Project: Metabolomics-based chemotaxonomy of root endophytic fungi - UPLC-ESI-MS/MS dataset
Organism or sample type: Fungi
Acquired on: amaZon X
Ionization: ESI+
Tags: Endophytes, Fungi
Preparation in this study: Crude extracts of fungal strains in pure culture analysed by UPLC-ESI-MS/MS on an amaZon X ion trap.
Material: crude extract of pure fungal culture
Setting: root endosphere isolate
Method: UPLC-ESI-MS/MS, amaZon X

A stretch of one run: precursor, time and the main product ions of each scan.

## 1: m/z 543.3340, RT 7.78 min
        mz  Intensity
   175.039        195
   202.995        303
   245.030        938
   245.984        165
   296.987        236
   299.010        999
   300.020         72
   324.987         86
   469.068        111
   482.965         37
   496.988         77
   499.018         55
   507.038         91
   515.002        276
   515.989         89
   524.026         73
   525.025        577
   525.994        145

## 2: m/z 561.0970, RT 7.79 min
        mz  Intensity
   312.938         36
   314.021         50
   340.960         59
   481.014         47
   497.069         84
   499.096        468
   500.049         97
   501.063         49
   515.010        133
   516.045        103
   517.025         67
   525.051        122
   526.052         72
   532.025        108
   533.016        104
   543.010        999
   543.997        303
   544.954         93

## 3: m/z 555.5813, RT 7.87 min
        mz  Intensity
   307.018         47
   437.075        141
   438.119         51
   441.068         54
   451.069        141
   452.086         49
   468.176         34
   469.081        205
   470.083         44
   483.044        164
   484.076         42
   511.099        117
   512.091         60
   513.060         69
   527.052        999
   528.022        347
   529.012         91
   539.936         26

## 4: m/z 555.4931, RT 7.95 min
        mz  Intensity
   307.006        100
   437.046        173
   438.057         32
   441.024         36
   451.040         91
   452.033         35
   469.028        134
   483.035        111
   511.090        103
   512.078         69
   513.010         59
   527.019        999
   528.018        290
   529.072         61
   539.962         42

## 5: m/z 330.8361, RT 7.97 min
        mz  Intensity
   119.033         46
   145.130         67
   147.107         88
   161.124         67
   187.193         79
   189.140        209
   190.235         55
   191.124         72
   203.114         62
   221.097        101
   251.089         47
   293.166        126
   295.205        441
   296.185         77
   311.153        318
   312.203         87
   313.167        999
   314.169        208

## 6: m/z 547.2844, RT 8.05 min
        mz  Intensity
   415.066        163
   416.106         53
   439.020         48
   443.062        148
   445.043        106
   446.058         50
   455.030         83
   457.034         42
   459.021         45
   461.075        999
   462.026        234
   463.101         70
   482.990        131
   484.015         51
   485.077         51
   501.037        296
   502.007         74
   529.004         59

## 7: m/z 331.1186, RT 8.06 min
        mz  Intensity
   161.077         25
   187.135         23
   189.110         77
   191.114        107
   201.039         32
   203.173         24
   221.086         47
   223.140         22
   235.095         33
   253.085         32
   267.155         21
   277.171         48
   293.125         43
   295.174        327
   296.178         99
   311.207         42
   313.158        999
   314.170        199

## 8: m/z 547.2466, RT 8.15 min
        mz  Intensity
   273.052        108
   274.999        375
   324.991        357
   455.048        128
   457.063        237
   461.079        564
   462.047        162
   473.081        119
   479.024        176
   483.047        999
   484.054        347
   485.058        150
   501.027        901
   502.034        246
   510.986        349
   511.964        143
   529.009        657
   529.994        208

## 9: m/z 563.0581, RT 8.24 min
        mz  Intensity
   481.079         47
   497.087         37
   498.045         29
   499.029         91
   500.069         61
   525.034         52
   526.072         57
   527.004         51
   543.067        112
   544.059        106
   545.060        999
   546.030        288
   546.990         36

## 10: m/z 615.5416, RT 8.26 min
        mz  Intensity
   201.125         57
   287.023        400
   287.983         57
   329.160         83
   365.043         59
   381.054         82
   409.060        119
   411.103         58
   539.226         70
   553.217         74
   561.190         59
   579.185        268
   580.242         84
   581.153        108
   596.171        151
   597.149        999
   598.155        301
   599.159        359

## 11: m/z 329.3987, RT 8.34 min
        mz  Intensity
   105.051         97
   119.091        134
   141.081         93
   145.080        175
   147.128        151
   187.136        484
   189.114        192
   221.138        113
   247.117        116
   251.163        172
   255.117        173
   265.089        143
   273.093        166
   275.146        190
   293.136        793
   294.130         98
   311.149        999
   312.149        302

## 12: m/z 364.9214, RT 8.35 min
        mz  Intensity
   135.098         66
   145.121         68
   179.087        115
   187.128        127
   197.034        999
   198.032        167
   215.032        465
   223.079        291
   224.078         73
   241.038        276
   293.143         56
   311.153        221
   312.193         67
   329.163        872
   330.141        126
   345.186        154
   347.171        782
   348.202        100

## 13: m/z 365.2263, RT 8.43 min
        mz  Intensity
   197.061        500
   203.103         73
   215.056        279
   223.104        280
   235.121         74
   241.073        127
   291.119         72
   293.142         69
   309.175        264
   310.201         71
   311.166         70
   317.164         93
   327.155        318
   328.190         88
   329.177        456
   345.151        999
   346.157        200
   347.158        373

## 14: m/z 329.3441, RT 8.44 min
        mz  Intensity
   145.091        109
   147.059        111
   187.140        278
   189.040        140
   201.124        117
   203.040         90
   223.106         76
   247.085        102
   251.117        152
   255.149        107
   265.237         89
   269.165         85
   273.107        170
   275.140        144
   287.130         77
   293.161        527
   311.141        999
   312.121        151

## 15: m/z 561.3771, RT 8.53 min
        mz  Intensity
   245.015         70
   272.988        107
   471.083        119
   481.100        358
   482.097        110
   487.084         91
   497.062        526
   498.033        204
   499.054        519
   500.033        137
   501.080         63
   515.039        187
   516.066         66
   525.010        337
   526.034        150
   543.019        999
   544.006        301
   545.009        113

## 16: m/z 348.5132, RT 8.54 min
        mz  Intensity
   123.111         85
   149.125         87
   171.045         93
   177.120        115
   185.093        128
   187.137        165
   189.134        122
   203.075        231
   211.101         90
   221.111        576
   223.044        181
   251.126        230
   293.164        205
   311.195        417
   313.221        153
   329.203        999
   330.192        231
   331.198        233

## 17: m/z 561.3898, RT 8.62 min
        mz  Intensity
   245.023        109
   270.994         62
   272.993         97
   471.053         75
   481.061        304
   482.059         77
   487.073        110
   497.027        429
   498.044        145
   499.039        509
   500.100        154
   515.046        174
   516.135         62
   525.000        318
   526.013         90
   543.021        999
   544.031        407
   545.012         70

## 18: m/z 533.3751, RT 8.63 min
        mz  Intensity
   453.053         67
   454.053         30
   469.086         66
   470.022         30
   471.053         47
   489.033         58
   490.032         26
   497.001        106
   498.028         38
   515.043        999
   516.064        293
   517.050         58

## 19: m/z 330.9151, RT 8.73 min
        mz  Intensity
   109.102         72
   149.146         69
   187.131         71
   189.177        161
   191.182        116
   201.155         81
   221.053         63
   223.061         74
   267.095         63
   269.126         62
   273.108         66
   277.147        143
   285.232         64
   295.184        579
   296.225        114
   311.183        265
   313.153        999
   314.152        183

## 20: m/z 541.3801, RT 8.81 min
        mz  Intensity
   443.071         22
   470.037         39
   471.038         57
   485.034        251
   486.072         80
   491.022         22
   498.073         74
   499.022        990
   500.003        325
   500.991         60
   513.020        999
   514.014        272
   515.029         54
   522.990         22
   525.971        135
   526.978         46

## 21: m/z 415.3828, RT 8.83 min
        mz  Intensity
   115.083         44
   119.098        999
   120.088        112
   127.003         55
   133.042        197
   151.005         43
   199.107         25
   246.995         75
   259.076         60
   277.075         77
   279.040         60
   295.066        280
   397.140        169
   398.115         39

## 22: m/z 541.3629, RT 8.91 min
        mz  Intensity
   463.032         22
   470.041         51
   471.050         33
   485.054        257
   486.079         82
   498.013         76
   499.018        999
   499.986        367
   501.003         96
   513.013        937
   513.987        211
   515.000         78
   523.020         57
   524.995         28
   525.951        123
   527.007         22

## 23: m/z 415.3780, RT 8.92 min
        mz  Intensity
   115.083         26
   119.122        999
   120.112         87
   126.993         41
   133.018        116
   145.091         24
   151.035         35
   246.934         55
   259.047         53
   277.047         96
   277.266         22
   278.011         39
   279.082         37
   295.061        258
   396.305         40
   397.148        222
   398.185         72
   399.348         31

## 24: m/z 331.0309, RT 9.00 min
        mz  Intensity
   133.114         23
   187.098         44
   189.165        137
   191.096        101
   221.115         30
   223.106         21
   253.081         45
   267.201         40
   273.120         25
   277.169         42
   293.107         33
   295.180        416
   296.170         82
   311.195         69
   313.179        999
   314.180        203

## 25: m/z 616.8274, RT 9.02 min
        mz  Intensity
   201.147         74
   273.020         72
   287.041        292
   329.196        131
   393.057         63
   409.068        108
   411.040         72
   555.048        101
   557.168         64
   569.172         72
   573.048         66
   579.161        245
   581.195        280
   582.193         96
   597.168        999
   598.202        306
   599.171        660
   600.147        244

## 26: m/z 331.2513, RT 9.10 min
        mz  Intensity
   147.136         49
   149.131         60
   187.100         68
   189.108        137
   191.141        108
   203.078         56
   221.105        139
   223.101        115
   235.106         55
   237.078         57
   239.142         49
   253.138         57
   275.135         89
   277.120         72
   295.145        467
   296.131        125
   313.167        999
   314.150        232

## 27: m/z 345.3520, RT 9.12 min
        mz  Intensity
   187.105         48
   189.178        104
   191.131        198
   201.128         45
   205.108         42
   235.090         88
   237.120         81
   253.145         78
   267.196         65
   277.172         89
   285.195         83
   295.161        679
   296.156        158
   309.213         49
   313.188        383
   314.244         70
   327.197        999
   328.179        216

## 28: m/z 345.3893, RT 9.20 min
        mz  Intensity
   159.162         72
   189.136        107
   191.157        261
   201.146         83
   235.084        115
   237.173         93
   267.159        134
   277.153         90
   285.188         99
   295.196        711
   296.190        230
   309.145         92
   311.124         75
   312.181         89
   313.162        424
   325.216         86
   327.203        999
   328.186        248

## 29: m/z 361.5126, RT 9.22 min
        mz  Intensity
   187.051         54
   189.195        118
   191.139         81
   203.157         47
   251.128         48
   265.205         50
   283.205        169
   293.175        334
   294.184         69
   295.197         54
   301.168         92
   311.191        999
   312.156        180
   325.201        555
   326.200        157
   329.141        320
   343.172        534
   344.236        104

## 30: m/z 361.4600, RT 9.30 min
        mz  Intensity
   189.162        192
   191.110         81
   201.059         84
   251.140         77
   265.159         74
   283.165        265
   293.172        322
   294.212         97
   297.185         96
   301.236         76
   311.176        999
   312.166        237
   325.192        527
   326.174        155
   329.205        360
   330.176         87
   343.174        529
   344.215        158

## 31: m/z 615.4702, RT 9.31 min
        mz  Intensity
   201.150         57
   393.063         65
   395.098         52
   409.109         54
   427.023         50
   463.162         56
   465.108         85
   519.166         49
   539.178         58
   557.171        134
   558.215         54
   561.181         72
   579.178        331
   580.124        134
   596.167         72
   597.137        999
   598.152        265
   599.170        101

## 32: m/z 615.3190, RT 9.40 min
        mz  Intensity
   201.121         74
   273.032         51
   385.045         49
   395.086         49
   413.059         55
   427.076         60
   539.181         53
   551.186        102
   557.156         78
   561.183         69
   569.233        104
   579.163        339
   580.179        111
   581.190         66
   596.184        123
   597.153        999
   598.153        357
   599.115        108

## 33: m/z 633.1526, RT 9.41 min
        mz  Intensity
   287.034        112
   375.002         57
   393.012         58
   409.046        123
   413.105         56
   569.168         83
   571.192         74
   575.169        151
   579.172        137
   581.200         89
   595.148        149
   596.113         64
   597.166        476
   598.209        140
   613.151        491
   614.204        232
   615.162        999
   616.210        292

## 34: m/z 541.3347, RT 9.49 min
        mz  Intensity
   443.084         23
   463.017         20
   470.019         47
   471.040         36
   485.090        302
   486.056         83
   498.060         69
   499.028        999
   500.007        300
   501.054         71
   513.026        945
   514.003        285
   515.037         60
   523.036         35
   525.967        118
   526.990         37

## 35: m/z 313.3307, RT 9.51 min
        mz  Intensity
   145.042         60
   158.985         62
   187.131        118
   189.171        300
   191.187        100
   213.096         85
   225.096         94
   235.185         91
   253.171        104
   254.275         65
   267.182        312
   268.119         53
   270.159         67
   271.104         71
   277.182        133
   294.266        156
   295.174        999
   296.170        235

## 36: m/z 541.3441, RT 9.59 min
        mz  Intensity
   443.065         24
   470.020         28
   471.112         22
   485.024        242
   486.025         68
   487.068         26
   498.036         70
   499.011        999
   500.052        248
   501.031         74
   513.027        742
   514.003        249
   515.067         48
   522.995         73
   524.958         20
   526.003         84
   526.956         34

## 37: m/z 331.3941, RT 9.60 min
        mz  Intensity
   121.094         34
   147.158         39
   187.146         64
   189.113        145
   191.157         70
   201.150         45
   203.106         36
   221.048         66
   235.170         40
   239.115         54
   253.106         46
   257.194         36
   277.151         54
   295.201        522
   296.185        113
   311.175         80
   313.191        999
   314.167        204

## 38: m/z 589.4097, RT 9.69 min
        mz  Intensity
   243.058         23
   283.005         20
   286.984         20
   299.001         30
   511.119         22
   512.052         21
   529.021         22
   543.077         25
   545.080         27
   557.048        217
   558.031         59
   559.000         39
   561.097         38
   571.055        999
   572.075        333
   573.064         78

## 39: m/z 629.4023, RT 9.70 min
        mz  Intensity
   411.108         80
   565.159        103
   567.129        189
   568.083         85
   571.083        143
   579.119         80
   583.153        169
   585.195         76
   593.151        249
   594.136        145
   595.183        261
   597.130         83
   599.114         79
   600.205        140
   610.157        115
   611.120        999
   612.096        246
   613.166        252

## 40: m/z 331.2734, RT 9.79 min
        mz  Intensity
   145.105         38
   147.106         36
   187.096         57
   189.135        110
   191.134         57
   201.133        145
   203.172        137
   221.055         41
   223.078         41
   235.047         59
   239.118         35
   253.147         66
   267.219         51
   277.226         71
   295.142        491
   296.175        112
   313.168        999
   314.154        209

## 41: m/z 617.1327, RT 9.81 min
        mz  Intensity
   287.053        829
   288.059        120
   313.263         81
   331.222        219
   381.085         58
   393.060        122
   401.171        113
   409.081        232
   411.108        143
   413.073         61
   529.154         85
   581.225        315
   582.146         97
   597.178        366
   598.175         79
   599.196        999
   600.186        353
   601.198        356

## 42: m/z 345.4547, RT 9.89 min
        mz  Intensity
   187.150         70
   189.153        183
   191.176        132
   201.111         57
   203.087         76
   235.138        107
   237.182        101
   267.201         83
   271.233         88
   277.160        159
   285.152        105
   295.156        799
   296.184        176
   309.156         66
   313.191        661
   314.176        195
   327.196        999
   328.189        276

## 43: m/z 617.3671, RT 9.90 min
        mz  Intensity
   203.161        179
   286.988        812
   288.053        141
   313.124         93
   321.133         94
   331.208        138
   393.078        182
   409.044        220
   410.089         98
   411.077        122
   413.056         89
   426.995         94
   581.186        288
   582.138         95
   598.214        303
   599.151        999
   600.149        336
   601.230        106

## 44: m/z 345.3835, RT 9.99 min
        mz  Intensity
   187.188        136
   189.161        109
   191.123         97
   201.133        100
   203.108         84
   253.142         86
   267.186        135
   277.152        139
   282.274        136
   285.213        100
   295.184        695
   296.172        168
   300.281        237
   313.172        600
   314.171         90
   326.267        131
   327.182        999
   328.199        197

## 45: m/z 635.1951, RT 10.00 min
        mz  Intensity
   203.169         75
   287.022        211
   381.053         86
   395.062        134
   411.129         89
   413.129        182
   414.065         72
   427.088         77
   581.187        246
   583.245         71
   597.157        333
   598.177        138
   599.207        562
   600.232        102
   615.161        999
   616.172        478
   617.172        931
   618.156        215

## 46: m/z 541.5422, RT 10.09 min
        mz  Intensity
   485.025        261
   485.997         57
   498.007        116
   499.033        981
   500.047        230
   501.039         66
   510.069         45
   512.115         47
   513.039        999
   514.001        198
   514.982         90
   522.104         60
   523.027        210
   524.090        786
   525.056        449
   526.023         95
   527.030        271
   528.066         82

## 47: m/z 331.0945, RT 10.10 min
        mz  Intensity
   145.022         72
   185.076        100
   189.073        221
   191.089        100
   199.102         89
   201.112        155
   203.171        233
   251.153         93
   253.127         93
   273.141        125
   275.191         91
   285.188         80
   293.161        144
   295.191        519
   311.197        359
   312.141         71
   313.187        999
   314.197        235

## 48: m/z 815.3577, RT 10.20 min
        mz  Intensity
   506.111        136
   507.055         86
   522.101         55
   523.087         26
   524.108        328
   525.083         88
   778.043         21
   779.194        139
   780.126         81
   795.262        114
   796.221        245
   797.164        999
   798.126        603
   799.076         73

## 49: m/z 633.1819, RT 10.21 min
        mz  Intensity
   203.166        168
   363.014         65
   369.036        134
   387.128        128
   395.022        426
   413.088        282
   425.067         67
   535.171         87
   579.208         82
   580.168         61
   595.186         63
   597.164        358
   598.154        108
   599.124         81
   613.146        231
   614.278        134
   615.173        999
   616.190        337

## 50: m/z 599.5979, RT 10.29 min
        mz  Intensity
   335.033         99
   353.068         92
   363.068         69
   391.092         58
   393.010         59
   397.081         64
   515.221         67
   521.104         71
   525.173         68
   539.201         60
   541.174        104
   553.160        143
   563.182        376
   564.137        131
   571.137        168
   581.163        999
   582.175        340
   583.111         89

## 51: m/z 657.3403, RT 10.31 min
        mz  Intensity
   233.050         27
   431.030         85
   431.919         36
   557.216         27
   577.205         47
   593.176         57
   595.200        298
   596.189        110
   597.117         28
   613.196        350
   614.215        178
   621.189        999
   622.188        390
   623.133         91
   638.243        137
   639.230        434
   640.222        171
   641.181         88

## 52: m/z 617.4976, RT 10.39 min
        mz  Intensity
   201.113         75
   203.168        220
   385.053         98
   393.050         68
   409.024        125
   411.033         87
   413.069        152
   427.040         76
   563.154        146
   564.197        148
   565.162         69
   581.193        453
   582.150        125
   583.082         64
   598.186        181
   599.206        999
   600.190        392
   601.154         83

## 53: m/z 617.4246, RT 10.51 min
        mz  Intensity
   203.180         69
   311.201         81
   427.061         74
   517.124        102
   536.261         67
   537.241        174
   541.157        270
   542.167        122
   555.286         68
   563.140         93
   565.216         84
   581.165        376
   582.230        144
   583.193        120
   597.165         81
   598.210        128
   599.177        999
   600.123        234

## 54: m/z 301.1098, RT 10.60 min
        mz  Intensity
   170.958        203
   181.057        134
   183.116         89
   241.171        108
   243.073        144
   244.775        265
   245.036        999
   245.991        274
   246.247        166
   263.178         87
   263.960        384
   270.268        351
   279.179         84
   280.290        178
   281.015        571
   281.191        157
   281.950        134
   283.208        220

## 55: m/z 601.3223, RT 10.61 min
        mz  Intensity
   189.197         21
   395.084         66
   411.068         56
   413.081         86
   414.076         21
   501.163         42
   519.171        126
   520.140         39
   565.213        105
   566.163         47
   582.292         41
   583.196        999
   584.198        331
   585.037         26

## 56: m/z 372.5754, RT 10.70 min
        mz  Intensity
   116.119        844
   117.139         90
   118.084         36
   259.116         30
   265.243        129
   282.238        452
   283.187         50
   300.228        999
   301.227        202
   326.131         31
   336.235         66
   354.391        251
   355.284        163
   356.290         76

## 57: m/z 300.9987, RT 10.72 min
        mz  Intensity
   151.130         41
   155.115         49
   171.014         49
   179.115         44
   180.021         66
   218.811         38
   225.035         35
   245.082         64
   254.248         64
   265.230         59
   270.231        394
   271.296        115
   280.039         56
   281.061        369
   282.223        999
   283.197        160
   289.804         52
   301.003         41

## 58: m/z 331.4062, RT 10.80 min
        mz  Intensity
   161.193         35
   185.108         36
   187.130         74
   189.116        144
   191.142         75
   205.172         33
   213.047         35
   221.052         66
   223.161         33
   240.063         31
   253.127         37
   267.163         29
   275.204         35
   277.157         70
   295.183        499
   296.183        135
   313.168        999
   314.185        170

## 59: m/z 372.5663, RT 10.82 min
        mz  Intensity
   116.116        767
   117.098         80
   248.024         54
   280.187         50
   282.283        432
   283.300        477
   284.928         55
   299.776         53
   300.288        999
   301.260        215
   310.286         65
   336.294         93
   341.165         57
   353.271        125
   354.329        507
   355.238        100
   356.137         96
   363.709         95

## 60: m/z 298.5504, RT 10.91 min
        mz  Intensity
   172.196        238
   173.084        270
   261.303        403
   279.113        738
   279.858        999
   282.174         36

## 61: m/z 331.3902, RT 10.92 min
        mz  Intensity
   187.140         36
   189.110         86
   191.200        100
   203.147         21
   211.089         26
   221.087         51
   235.165         21
   253.117         35
   257.128         27
   267.177         21
   271.191         42
   277.227         52
   295.171        377
   296.136         80
   313.190        999
   314.194        180

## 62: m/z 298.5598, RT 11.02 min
        mz  Intensity
   150.022         41
   163.106         62
   177.146         39
   180.034        371
   181.052         86
   183.113         91
   188.928         35
   215.178         48
   227.085         26
   233.147         46
   251.084         32
   261.179         73
   262.116         44
   262.960         29
   269.272         60
   279.123        397
   280.100        999
   281.106         84

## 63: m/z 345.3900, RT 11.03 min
        mz  Intensity
   187.097         89
   189.119        182
   190.220         71
   191.198        266
   201.185        102
   203.137        136
   235.139        144
   237.136        164
   239.105        113
   253.137        148
   267.209        122
   277.166        274
   295.150        867
   296.177        163
   313.161        573
   314.156         80
   327.212        999
   328.208        323

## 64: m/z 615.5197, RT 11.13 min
        mz  Intensity
   201.127        147
   393.069        154
   420.994        310
   435.059        258
   441.004        134
   453.076        999
   454.041        178
   467.070         97
   479.069        485
   480.099        210
   517.045        106
   533.086        236
   573.083        114
   579.120        221
   581.157        152
   597.135        999
   598.130        629
   599.157        119

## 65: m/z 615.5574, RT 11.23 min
        mz  Intensity
   201.131         88
   393.079        113
   397.112         62
   421.085        137
   435.089         95
   453.068        490
   454.157         91
   479.113        345
   480.057         82
   533.149        125
   561.230         68
   573.086         55
   579.133        264
   580.187         56
   581.182        134
   597.157        999
   598.144        275
   599.208        311

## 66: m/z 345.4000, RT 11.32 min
        mz  Intensity
   161.063         76
   189.160        230
   191.142        260
   201.147         83
   203.054         64
   235.096        141
   237.064        101
   253.136        157
   267.173         93
   271.173         88
   277.181        180
   285.160        118
   295.141        999
   296.122        239
   313.131        420
   314.177        164
   327.199        864
   328.220        314

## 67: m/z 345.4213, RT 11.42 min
        mz  Intensity
   147.110         60
   187.226         89
   189.175        191
   191.142        208
   199.099         67
   201.163        112
   203.141         80
   235.122        110
   237.168        124
   253.175        107
   267.214        139
   277.180        134
   285.179         91
   295.181        893
   296.111         92
   313.179        564
   327.218        999
   328.190        152

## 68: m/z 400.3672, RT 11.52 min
        mz  Intensity
   144.040         38
   196.083        128
   201.144        225
   209.016        120
   215.161         39
   229.201         60
   231.156         55
   257.122         43
   302.143         59
   332.149         77
   338.288         89
   354.278         52
   356.162        443
   357.257         50
   367.232         40
   372.238        157
   382.182        999
   383.163        211

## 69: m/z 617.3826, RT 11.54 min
        mz  Intensity
   201.154        206
   203.156        259
   353.111         94
   379.018        200
   381.058        165
   397.071        172
   398.071         94
   411.050        131
   415.038        144
   427.074        105
   563.164        192
   564.196         88
   581.176        773
   582.145        293
   597.157        197
   598.179        407
   599.208        999
   600.214        394

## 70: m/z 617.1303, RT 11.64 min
        mz  Intensity
   201.174        175
   203.175        139
   379.093        268
   397.108        218
   453.088        166
   553.187        129
   563.165        168
   565.228        152
   579.182        190
   581.160        342
   582.229        174
   583.219        885
   584.199        443
   585.214        176
   597.220        703
   598.161        589
   599.158        999
   600.156        306

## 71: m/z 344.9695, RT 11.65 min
        mz  Intensity
   187.183        136
   189.173        174
   191.086        156
   201.127        119
   203.117        138
   225.097        106
   237.129        151
   245.050        168
   267.127        101
   271.155        107
   277.164        129
   283.163        102
   285.178        129
   295.163        999
   313.198        579
   325.184        579
   326.212        177
   327.174        904

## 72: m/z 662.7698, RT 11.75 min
        mz  Intensity
   218.079        130
   236.116         23
   336.132        999
   337.129        155
   339.226         26
   354.126        124
   355.159         49
   449.215        202
   450.257         88
   467.184         34
   535.266         25
   549.260        984
   550.277        194
   551.308         47
   562.330         29

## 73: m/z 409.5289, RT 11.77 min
        mz  Intensity
   195.071        110
   211.141        106
   213.094        264
   223.115        119
   227.076        106
   249.134        115
   251.121        175
   263.152        114
   265.135        139
   267.123        999
   268.092        186
   291.196        115
   295.133        185
   309.168        487
   321.194        394
   322.130        126
   391.256        297
   392.248        134

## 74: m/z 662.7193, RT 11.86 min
        mz  Intensity
   218.066         85
   336.161        925
   337.143        157
   354.218         89
   449.257        396
   450.266         60
   481.183         68
   549.263        999
   550.314        192
   551.282        144
   595.154         52
   607.357         79
   627.166         82
   629.209         51
   643.262        155
   644.251        112
   645.221        176
   646.385        136
